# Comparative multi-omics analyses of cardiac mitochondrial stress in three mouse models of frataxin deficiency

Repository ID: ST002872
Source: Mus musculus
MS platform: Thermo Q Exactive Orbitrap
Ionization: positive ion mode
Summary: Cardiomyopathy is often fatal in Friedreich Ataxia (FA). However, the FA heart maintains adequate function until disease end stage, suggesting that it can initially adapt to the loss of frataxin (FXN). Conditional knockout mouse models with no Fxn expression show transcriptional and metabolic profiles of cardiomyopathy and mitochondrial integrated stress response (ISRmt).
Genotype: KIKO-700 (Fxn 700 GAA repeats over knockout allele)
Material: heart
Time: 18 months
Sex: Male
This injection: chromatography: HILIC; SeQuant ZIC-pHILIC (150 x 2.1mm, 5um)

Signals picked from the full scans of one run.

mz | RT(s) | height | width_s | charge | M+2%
252.108 | 467 | 5.3e4 | 22 | - | -
509.161 | 467 | 4.9e4 | 8 | - | -
150.064 | 467 | 4.1e4 | 16 | - | -
170.060 | 467 | 3.9e4 | 12 | - | -
314.009 | 467 | 3.5e4 | 12 | - | -
309.070 | 467 | 2.9e4 | 16 | - | -
328.114 | 467 | 2.8e4 | 12 | - | -
392.095 | 467 | 2.8e4 | 9 | - | -
132.081 | 467 | 2.8e4 | 9 | - | -
282.049 | 468 | 9.3e4 | 12 | - | -
159.092 | 468 | 6.9e4 | 16 | - | -
367.144 | 468 | 5.4e4 | 12 | - | -
273.076 | 468 | 3.2e4 | 13 | - | -
224.113 | 469 | 1.8e5 | 17 | - | -
220.118 | 469 | 1.6e5 | 17 | - | -
194.023 | 469 | 8.9e4 | 13 | - | -
151.058 | 469 | 4.1e4 | 12 | - | -
180.033 | 470 | 3.3e5 | 15 | 1 | -
232.049 | 470 | 1.5e5 | 14 | - | -
104.053 | 470 | 1.4e5 | 14 | - | -
254.031 | 470 | 1.0e5 | 14 | - | -
311.035 | 470 | 9.9e4 | 13 | - | -
289.053 | 470 | 9.9e4 | 14 | - | -
270.058 | 470 | 9.1e4 | 14 | - | -
248.027 | 470 | 4.6e4 | 14 | - | -
352.011 | 470 | 3.8e4 | 13 | - | -
223.996 | 470 | 3.6e4 | 14 | - | -
270.008 | 470 | 3.5e4 | 12 | - | -
336.034 | 470 | 2.9e4 | 12 | - | -
295.058 | 470 | 2.9e4 | 12 | - | -
168.066 | 472 | 5.2e4 | 71 | - | -
208.133 | 472 | 3.3e4 | 37 | - | -
179.082 | 472 | 2.6e4 | 49 | - | -
148.133 | 472 | 2.5e4 | 14 | - | -
202.015 | 472 | 2.5e4 | 13 | - | -
138.091 | 473 | 1.8e5 | 29 | - | -
188.128 | 473 | 6.4e4 | 28 | - | -
186.996 | 473 | 4.4e4 | 41 | - | -
180.102 | 473 | 4.2e4 | 47 | - | -
150.092 | 473 | 4.1e4 | 56 | - | -
111.092 | 473 | 3.7e4 | 77 | - | -
185.059 | 473 | 3.3e4 | 47 | - | -
117.114 | 473 | 3.2e4 | 41 | - | -
148.061 | 473 | 2.6e4 | 24 | - | -
145.134 | 473 | 2.5e4 | 64 | - | -
141.066 | 474 | 2.0e5 | 27 | - | -
169.097 | 474 | 3.8e4 | 81 | - | -
174.039 | 474 | 3.5e4 | 14 | - | -
103.123 | 476 | 7.5e4 | 25 | - | -
181.020 | 476 | 4.4e4 | 66 | - | -
150.078 | 476 | 3.7e4 | 65 | - | -
220.971 | 476 | 2.6e4 | 20 | - | -
272.197 | 476 | 2.6e4 | 11 | - | -
222.044 | 476 | 2.6e4 | 26 | - | -
129.102 | 477 | 1.2e5 | 29 | - | -
123.092 | 477 | 8.6e4 | 33 | - | -
201.052 | 477 | 7.8e4 | 11 | - | -
122.547 | 477 | 6.8e4 | 17 | - | -
160.108 | 477 | 3.7e4 | 25 | - | -
114.070 | 477 | 3.2e4 | 22 | - | -
153.090 | 477 | 2.9e4 | 47 | - | -
199.108 | 477 | 2.5e4 | 87 | - | -
123.079 | 478 | 4.0e4 | 77 | - | -
192.077 | 478 | 2.7e4 | 15 | - | -
353.001 | 479 | 5.7e4 | 26 | - | -
328.002 | 479 | 4.5e4 | 22 | - | -
327.018 | 479 | 3.7e4 | 21 | - | -
197.961 | 479 | 3.1e4 | 30 | - | -
244.112 | 481 | 2.3e5 | 14 | 1 | -
227.087 | 481 | 9.3e4 | 16 | - | -
398.989 | 481 | 5.5e4 | 19 | - | -
311.040 | 481 | 4.4e4 | 21 | - | -
239.139 | 481 | 3.9e4 | 76 | - | -
372.187 | 481 | 3.9e4 | 9 | - | -
198.124 | 481 | 3.4e4 | 15 | - | -
132.139 | 481 | 3.1e4 | 18 | - | -
229.136 | 481 | 3.1e4 | 24 | - | -
266.094 | 481 | 2.9e4 | 13 | - | -
282.120 | 482 | 1.8e5 | 18 | - | -
302.117 | 482 | 5.5e4 | 15 | - | -
330.060 | 482 | 3.2e4 | 10 | - | -
259.123 | 482 | 3.0e4 | 13 | - | -
250.981 | 482 | 3.0e4 | 20 | - | -
237.039 | 482 | 2.9e4 | 21 | - | -
191.082 | 482 | 2.8e4 | 95 | - | -
80.948 | 482 | 2.5e4 | 36 | - | -
193.119 | 483 | 1.3e5 | 16 | - | -
195.012 | 483 | 5.1e4 | 20 | - | -
141.048 | 483 | 3.2e4 | 11 | - | -
123.040 | 483 | 2.5e4 | 57 | - | -
200.122 | 484 | 1.1e5 | 14 | - | -
172.170 | 484 | 3.6e4 | 91 | - | -
359.018 | 484 | 2.9e4 | 14 | - | -
235.004 | 484 | 2.6e4 | 14 | - | -
236.038 | 486 | 2.5e5 | 21 | - | -
252.016 | 486 | 2.0e5 | 21 | - | -
292.992 | 486 | 1.5e5 | 21 | - | -
307.025 | 486 | 6.3e4 | 19 | - | -
369.029 | 486 | 5.6e4 | 21 | - | -
368.978 | 486 | 5.3e4 | 24 | - | -
